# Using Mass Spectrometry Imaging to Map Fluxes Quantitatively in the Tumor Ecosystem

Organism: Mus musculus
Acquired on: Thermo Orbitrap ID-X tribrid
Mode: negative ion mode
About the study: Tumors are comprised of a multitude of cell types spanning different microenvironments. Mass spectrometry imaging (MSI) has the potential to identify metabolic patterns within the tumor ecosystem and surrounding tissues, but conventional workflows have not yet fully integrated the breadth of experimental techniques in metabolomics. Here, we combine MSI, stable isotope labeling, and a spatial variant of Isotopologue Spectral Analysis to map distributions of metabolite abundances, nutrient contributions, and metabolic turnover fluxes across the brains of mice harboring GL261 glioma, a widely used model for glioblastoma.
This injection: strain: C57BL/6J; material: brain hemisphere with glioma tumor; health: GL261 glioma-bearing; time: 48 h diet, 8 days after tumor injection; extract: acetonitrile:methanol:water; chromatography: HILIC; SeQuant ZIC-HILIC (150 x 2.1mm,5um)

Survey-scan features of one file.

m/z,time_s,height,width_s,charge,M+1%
95.980,36,2.3e4,11,-,-
126.905,38,2.3e4,14,-,-
237.125,41,2.5e4,31,-,-
822.546,41,2.5e4,9,-,-
817.504,41,2.4e4,9,-,-
128.035,41,2.0e4,26,-,-
83.025,41,1.9e4,28,-,-
104.043,41,1.9e4,10,-,-
92.022,41,1.5e4,27,-,-
333.280,43,2.4e4,7,-,-
355.264,43,1.8e4,8,-,-
771.519,43,1.6e4,9,-,-
367.358,43,1.6e4,5,-,-
555.271,43,1.4e4,7,-,-
76.969,45,2.5e4,21,-,-
241.072,45,2.4e4,8,-,-
309.170,45,2.0e4,7,-,-
112.051,45,2.0e4,10,-,-
70.312,45,1.9e4,7,-,-
73.294,45,1.8e4,7,-,-
689.536,46,2.5e4,8,-,-
894.583,46,2.4e4,5,-,-
251.202,46,2.4e4,10,-,-
225.186,46,2.2e4,10,-,-
249.186,46,2.1e4,10,-,-
599.320,46,2.0e4,15,-,-
121.029,46,2.0e4,24,-,-
229.145,46,1.8e4,8,-,-
742.538,46,1.5e4,8,-,-
726.543,46,1.4e4,5,-,-
243.197,46,1.3e4,7,-,-
213.150,48,2.3e4,7,-,-
215.165,48,2.0e4,10,-,-
223.028,48,1.3e4,8,-,-
197.155,48,1.1e4,13,-,-
139.113,48,9.5e3,8,-,-
826.561,48,9.1e3,10,-,-
183.139,50,2.5e4,7,-,-
165.092,50,1.9e4,7,-,-
309.222,50,1.5e4,10,-,-
199.134,50,1.4e4,10,-,-
277.166,50,1.2e4,10,-,-
197.118,50,6.9e3,8,-,-
119.050,50,6.8e3,7,-,-
818.556,51,2.6e4,12,1,61
791.543,51,2.3e4,12,-,-
279.124,51,2.0e4,12,-,-
187.096,51,1.9e4,10,-,-
177.092,51,1.8e4,8,-,-
413.197,51,1.6e4,14,-,-
153.092,51,1.5e4,8,-,-
74.991,51,1.4e4,17,-,-
167.108,51,1.3e4,8,-,-
101.061,51,1.3e4,21,-,-
844.565,51,1.3e4,17,-,-
129.055,51,1.2e4,26,-,-
215.093,51,1.2e4,8,-,-
375.275,51,8.6e3,7,-,-
211.134,51,7.6e3,8,-,-
243.160,51,5.8e3,7,-,-
241.145,51,5.7e3,10,-,-
234.158,51,5.6e3,8,-,-
175.098,53,2.6e4,8,-,-
127.076,53,2.3e4,8,-,-
85.029,53,2.3e4,15,-,-
233.155,53,1.9e4,12,-,-
848.602,53,1.9e4,14,-,-
130.931,53,1.1e4,10,-,-
155.071,53,9.2e3,12,-,-
205.108,53,9.0e3,14,-,-
223.134,53,8.3e3,7,-,-
213.113,53,8.3e3,10,-,-
869.574,53,7.6e3,15,-,-
99.082,53,4.0e3,8,-,-
107.050,53,3.3e3,17,-,-
101.024,55,2.4e4,24,-,-
93.001,55,2.4e4,16,-,-
169.087,55,1.6e4,10,-,-
243.045,55,1.3e4,7,-,-
313.119,55,1.2e4,7,-,-
77.970,55,1.1e4,17,-,-
226.181,55,8.5e3,7,-,-
211.098,55,8.0e3,10,-,-
597.305,55,5.8e3,12,-,-
167.071,55,5.5e3,12,-,-
239.140,55,4.6e3,14,-,-
189.113,56,2.7e4,9,-,-
147.084,56,2.6e4,5,-,-
95.980,56,2.0e4,15,-,-
185.082,56,1.8e4,10,-,-
68.996,56,1.4e4,9,-,-
481.750,56,1.4e4,14,-,-
96.977,56,1.3e4,14,-,-
131.071,56,1.3e4,5,-,-
481.246,56,1.2e4,10,-,-
462.299,56,1.2e4,16,-,-
101.061,56,1.1e4,7,-,-
163.040,56,1.0e4,7,-,-
178.051,56,7.6e3,19,-,-
207.012,56,7.4e3,9,-,-
791.592,56,7.0e3,19,-,-
193.087,56,6.9e3,12,-,-
162.982,56,5.3e3,14,-,-
789.575,56,4.7e3,12,-,-
99.045,56,4.6e3,21,-,-
884.541,56,2.7e3,12,-,-
137.024,58,2.4e4,7,-,-
836.539,58,9.1e3,10,1,40
87.009,58,8.6e3,19,-,-
114.936,58,7.1e3,15,-,-
132.929,58,6.0e3,10,-,-
857.520,58,5.8e3,12,-,-
210.077,58,5.5e3,7,-,-
98.025,58,5.1e3,38,-,-
173.995,58,4.4e3,7,-,-
112.052,60,2.7e4,12,-,-
452.278,60,2.5e4,9,1,27
604.325,60,2.5e4,10,1,30
540.331,60,2.0e4,10,1,19
409.236,60,1.6e4,9,-,-
75.962,60,1.5e4,14,-,-
580.325,60,1.4e4,9,-,-
136.040,60,1.3e4,7,-,-
628.326,60,1.2e4,9,1,36
130.931,60,1.2e4,10,-,-
554.309,60,1.0e4,7,-,-
508.328,60,9.9e3,9,-,-
143.071,60,8.9e3,9,-,-
464.315,60,8.1e3,10,-,-
436.283,60,7.6e3,10,-,-
123.902,60,6.8e3,14,-,-
771.929,60,6.6e3,9,-,-
457.247,60,6.0e3,7,-,-
435.252,60,5.9e3,7,-,-
214.145,60,5.8e3,10,-,-
78.967,60,5.6e3,29,-,-
568.361,60,5.6e3,10,-,-
486.344,60,5.5e3,7,-,-
471.262,60,5.4e3,7,-,-
139.076,60,5.3e3,7,-,-
113.061,60,5.2e3,7,-,-
74.025,60,3.3e3,20,-,-
124.040,60,3.1e3,9,-,-
93.009,60,2.8e3,10,-,-
172.098,62,2.3e4,7,-,-
165.056,62,2.1e4,5,-,-
135.045,62,1.0e4,9,-,-
138.020,62,8.6e3,14,-,-
270.812,62,8.0e3,15,-,-
227.093,62,7.9e3,9,-,-
130.087,62,7.2e3,14,-,-
183.066,62,6.7e3,12,-,-
139.004,62,6.3e3,12,-,-
566.345,62,6.1e3,10,-,-
96.960,62,3.5e3,14,-,-
114.056,62,1.9e3,13,-,-
134.047,63,2.1e4,7,-,-
131.035,63,1.8e4,9,-,-
203.092,63,1.6e4,7,-,-
150.056,63,1.5e4,9,-,-
173.045,63,1.5e4,5,-,-
143.035,63,1.4e4,9,-,-
159.066,63,1.3e4,9,-,-
161.082,63,1.2e4,9,-,-
189.077,63,1.2e4,7,-,-
99.009,63,1.2e4,7,-,-
145.051,63,1.2e4,7,-,-
88.040,63,1.2e4,19,-,-
171.066,63,1.2e4,7,-,-
159.030,63,1.1e4,7,-,-
125.024,63,1.1e4,7,-,-
155.035,63,1.0e4,12,-,-
233.103,63,9.7e3,7,-,-
117.055,63,8.9e3,15,-,-
73.029,63,8.9e3,9,-,-
127.040,63,8.8e3,7,-,-
378.241,63,8.7e3,5,-,-
157.050,63,7.6e3,7,-,-
142.051,63,7.1e3,7,-,-
169.050,63,6.8e3,5,-,-
187.061,63,6.6e3,5,-,-
201.077,63,6.5e3,14,-,-
245.103,63,6.2e3,5,-,-
231.087,63,5.9e3,9,-,-
111.009,63,5.9e3,7,-,-
161.046,63,5.2e3,7,-,-
75.009,63,4.7e3,14,-,-
125.061,63,4.4e3,7,-,-
170.082,63,3.9e3,14,-,-
181.051,63,3.7e3,7,-,-
259.119,63,3.7e3,10,-,-
109.029,63,3.2e3,5,-,-
175.061,65,8.5e3,14,-,-
99.926,65,8.3e3,14,-,-
96.970,65,7.8e3,18,-,-
154.946,65,7.7e3,11,-,-
145.014,65,7.1e3,5,-,-
129.019,65,6.3e3,9,-,-
140.986,65,5.9e3,29,-,-
105.044,65,5.6e3,16,-,-
